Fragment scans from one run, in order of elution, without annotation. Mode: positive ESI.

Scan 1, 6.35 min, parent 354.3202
{75.023 38; 95.014 37; 99.121 19; 113.026 19; 131.088 23; 230.141 31; 313.288 100; 331.307 51; 332.302 23; 349.309 15}

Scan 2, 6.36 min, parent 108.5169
{85.012 28; 86.102 15; 87.003 82; 95.013 21; 96.007 41; 97.011 100; 98.012 94; 106.015 48; 106.030 33; 107.013 29}

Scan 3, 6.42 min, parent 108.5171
{86.005 27; 86.873 18; 87.005 100; 89.013 19; 95.012 20; 96.010 73; 97.008 77; 97.027 35; 98.014 82; 106.013 18}

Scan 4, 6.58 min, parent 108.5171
{86.003 22; 87.005 21; 88.005 44; 96.007 45; 97.007 82; 97.029 45; 98.012 100; 104.014 20; 106.014 73; 106.029 54}

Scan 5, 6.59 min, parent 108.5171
{87.005 31; 88.003 81; 95.012 26; 96.007 91; 97.000 20; 97.008 28; 98.012 96; 98.085 37; 103.944 17; 106.013 100}

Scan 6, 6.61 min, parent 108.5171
{78.000 34; 87.003 100; 95.007 22; 96.006 92; 97.014 61; 98.013 60; 98.059 18; 106.012 58; 106.030 26; 107.014 22}

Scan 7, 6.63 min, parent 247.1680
{107.064 12; 124.088 100; 125.093 19; 147.106 19; 165.969 15; 188.076 14; 212.138 25; 221.150 14; 244.884 15; 247.165 21}

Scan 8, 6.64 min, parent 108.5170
{78.996 26; 86.005 33; 88.005 27; 89.003 25; 90.950 24; 96.012 37; 97.010 100; 98.014 94; 105.011 29; 105.071 24}

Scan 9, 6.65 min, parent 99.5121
{74.935 4; 76.926 3; 88.006 8; 88.023 4; 89.014 4; 97.010 100; 98.005 13}

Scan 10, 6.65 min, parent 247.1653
{124.085 100; 135.017 13; 148.087 26; 163.068 15; 165.113 21; 183.986 12; 201.886 19; 203.136 13; 212.139 34; 221.146 13}

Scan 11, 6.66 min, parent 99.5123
{74.936 5; 75.931 3; 87.001 10; 88.005 21; 89.000 12; 89.963 4; 92.944 3; 96.979 8; 97.010 100; 98.005 31}

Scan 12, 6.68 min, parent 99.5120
{88.004 12; 88.022 9; 89.002 8; 94.944 3; 96.008 12; 97.009 100; 97.096 4; 98.006 33}

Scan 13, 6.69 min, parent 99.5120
{78.996 6; 79.019 4; 87.000 6; 88.003 23; 88.023 10; 89.003 9; 96.892 5; 97.010 100; 97.032 13; 98.007 39}

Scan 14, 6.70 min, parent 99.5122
{74.938 2; 87.004 8; 88.004 23; 88.025 3; 89.005 3; 90.949 3; 92.955 2; 96.886 3; 97.009 100; 98.007 35}

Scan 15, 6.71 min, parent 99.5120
{74.934 5; 76.933 4; 79.000 6; 87.002 15; 88.004 38; 88.026 7; 89.001 13; 94.941 6; 97.009 100; 98.007 42}

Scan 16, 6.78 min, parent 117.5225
{74.936 31; 76.915 51; 76.934 91; 92.948 31; 94.939 100; 101.029 66; 104.940 33; 110.956 25; 112.954 30; 115.966 25}

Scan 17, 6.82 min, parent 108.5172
{87.001 23; 88.004 54; 98.013 95; 100.010 46; 105.012 100; 106.014 52; 107.014 66}

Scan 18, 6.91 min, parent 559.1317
{226.034 6; 231.087 8; 304.039 6; 355.037 9; 357.029 5; 365.914 7; 373.104 9; 447.716 5; 513.479 6; 559.129 100}

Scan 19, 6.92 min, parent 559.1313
{83.082 7; 151.019 5; 164.920 6; 168.140 5; 213.023 6; 225.034 9; 299.051 5; 357.064 9; 521.784 5; 559.127 100}

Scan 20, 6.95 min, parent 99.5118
{88.007 25; 88.024 13; 92.948 6; 96.007 10; 97.009 100; 97.029 6; 98.006 48}

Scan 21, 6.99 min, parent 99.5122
{74.937 7; 78.999 5; 87.004 9; 88.003 25; 88.981 7; 89.002 13; 92.931 3; 96.010 4; 97.011 100; 98.008 24}

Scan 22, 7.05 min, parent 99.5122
{80.976 3; 88.005 28; 88.022 4; 92.945 3; 96.914 3; 97.011 100; 97.120 5; 98.009 16}

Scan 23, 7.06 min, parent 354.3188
{93.038 17; 95.017 19; 117.073 19; 131.087 32; 147.082 14; 149.096 16; 184.891 17; 313.290 49; 314.299 14; 331.303 100}

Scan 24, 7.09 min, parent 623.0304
{245.938 47; 247.932 42; 331.953 66; 393.970 32; 413.981 44; 475.998 45; 477.994 37; 540.006 87; 558.022 31; 623.036 100}

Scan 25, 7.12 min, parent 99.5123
{79.995 5; 88.003 25; 88.024 9; 89.000 14; 92.942 4; 97.009 100; 98.007 7}

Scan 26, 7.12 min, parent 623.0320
{204.973 23; 212.916 24; 247.931 22; 351.958 29; 373.964 23; 393.969 46; 475.994 22; 540.006 65; 558.012 23; 623.033 100}

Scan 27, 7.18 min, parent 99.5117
{74.935 4; 88.003 9; 89.002 4; 90.950 4; 96.004 7; 97.009 100; 97.030 7; 97.947 7; 98.009 18}

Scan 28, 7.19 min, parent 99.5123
{74.936 8; 77.999 3; 83.014 3; 88.004 17; 89.001 11; 97.009 100; 98.005 16}

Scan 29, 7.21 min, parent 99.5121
{75.946 3; 77.998 4; 87.001 4; 88.005 23; 88.024 5; 89.951 4; 92.956 5; 97.009 100; 97.078 4; 98.007 30}

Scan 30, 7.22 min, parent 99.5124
{79.017 2; 82.063 3; 87.006 3; 88.003 18; 90.002 3; 94.943 3; 96.008 3; 97.009 100; 98.006 19}

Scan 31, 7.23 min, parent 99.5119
{87.006 4; 88.004 38; 97.009 100; 98.010 29}

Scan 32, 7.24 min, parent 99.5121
{76.935 6; 79.995 8; 88.005 63; 89.001 7; 89.998 5; 92.946 4; 97.009 100; 98.007 45}

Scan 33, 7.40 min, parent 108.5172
{88.004 24; 96.008 37; 96.998 20; 97.010 42; 98.010 23; 106.014 100; 107.015 52}

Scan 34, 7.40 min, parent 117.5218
{77.925 42; 94.944 100}

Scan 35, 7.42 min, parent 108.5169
{78.006 46; 87.001 72; 97.009 78; 98.011 100; 99.000 29; 105.014 27; 106.023 33}

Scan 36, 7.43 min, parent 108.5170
{96.010 89; 97.008 100; 98.012 60; 105.877 30; 106.016 61}

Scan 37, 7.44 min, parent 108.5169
{88.001 21; 92.938 18; 96.009 29; 96.946 10; 97.010 100; 98.011 24; 106.021 48}

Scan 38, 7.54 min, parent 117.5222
{75.932 25; 76.933 100; 94.944 97; 114.958 24}

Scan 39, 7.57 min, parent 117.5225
{76.934 73; 92.949 54; 93.953 29; 94.941 100; 102.949 44}

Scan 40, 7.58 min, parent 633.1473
{149.046 13; 223.061 11; 225.048 14; 286.008 19; 299.071 22; 301.054 14; 355.075 11; 356.079 21; 431.085 11; 633.152 100}

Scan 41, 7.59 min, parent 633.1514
{223.065 11; 225.055 18; 266.999 8; 287.008 9; 299.068 9; 357.064 10; 371.102 9; 372.107 17; 373.087 10; 633.151 100}

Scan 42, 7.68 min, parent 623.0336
{227.924 26; 243.943 49; 245.938 68; 246.920 54; 247.934 56; 309.950 26; 331.951 33; 413.981 54; 477.993 29; 623.031 100}

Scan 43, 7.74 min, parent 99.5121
{74.936 5; 87.007 8; 88.004 20; 89.001 5; 97.009 100; 98.008 49}

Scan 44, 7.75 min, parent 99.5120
{78.997 5; 87.986 5; 88.003 29; 97.009 100; 97.047 4; 98.008 23}

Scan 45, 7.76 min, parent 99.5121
{83.995 9; 88.005 25; 89.004 7; 97.008 100; 98.007 22}

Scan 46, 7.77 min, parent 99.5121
{88.006 21; 97.009 100; 98.009 20}

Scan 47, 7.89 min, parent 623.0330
{244.921 26; 245.933 79; 269.938 26; 285.951 27; 329.957 32; 331.949 38; 455.990 60; 475.997 38; 540.003 75; 623.027 100}

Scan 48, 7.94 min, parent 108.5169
{88.008 27; 96.009 54; 97.013 100; 98.013 35; 106.011 56; 107.009 39}

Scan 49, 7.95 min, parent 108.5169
{81.046 42; 88.001 84; 97.007 100; 106.014 74}

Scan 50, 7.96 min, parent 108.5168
{89.004 53; 96.010 30; 97.012 65; 98.948 54; 106.018 67; 107.012 100}

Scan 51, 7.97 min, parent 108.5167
{75.017 60; 87.078 80; 98.009 87; 100.014 100}

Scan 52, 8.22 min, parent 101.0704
{88.005 6; 98.002 6; 98.120 8; 99.010 6; 101.069 100}

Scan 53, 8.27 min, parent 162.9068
{83.056 80; 107.039 80; 107.058 77; 121.949 67; 122.068 93; 123.079 67; 133.977 100; 136.085 87; 137.118 60; 142.030 60}

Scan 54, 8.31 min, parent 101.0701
{97.007 22; 98.009 15; 101.069 100}

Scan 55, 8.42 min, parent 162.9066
{107.060 88; 117.979 39; 120.082 61; 120.943 37; 124.071 37; 132.967 47; 133.975 82; 135.974 37; 148.082 100; 162.905 74}

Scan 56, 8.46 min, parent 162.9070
{82.066 61; 101.945 45; 114.945 65; 123.075 61; 123.084 90; 133.972 55; 134.081 77; 137.108 77; 146.085 61; 147.085 100}

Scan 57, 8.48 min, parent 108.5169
{80.940 62; 86.006 69; 96.008 100}

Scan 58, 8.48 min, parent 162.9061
{82.061 63; 83.062 60; 114.951 66; 123.096 100; 125.038 63; 133.977 60; 134.959 63; 135.955 60; 135.970 71; 143.953 63}

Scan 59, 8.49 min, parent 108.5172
{87.006 28; 97.010 30; 98.951 18; 106.014 100}

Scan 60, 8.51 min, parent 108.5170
{87.989 30; 92.049 70; 97.009 100; 98.007 42; 106.010 41; 107.011 34}

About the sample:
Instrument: maXis 4G
Study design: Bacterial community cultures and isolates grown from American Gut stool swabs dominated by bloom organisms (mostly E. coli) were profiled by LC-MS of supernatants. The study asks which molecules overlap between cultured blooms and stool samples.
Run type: blank
Data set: AMG Bloom Attack
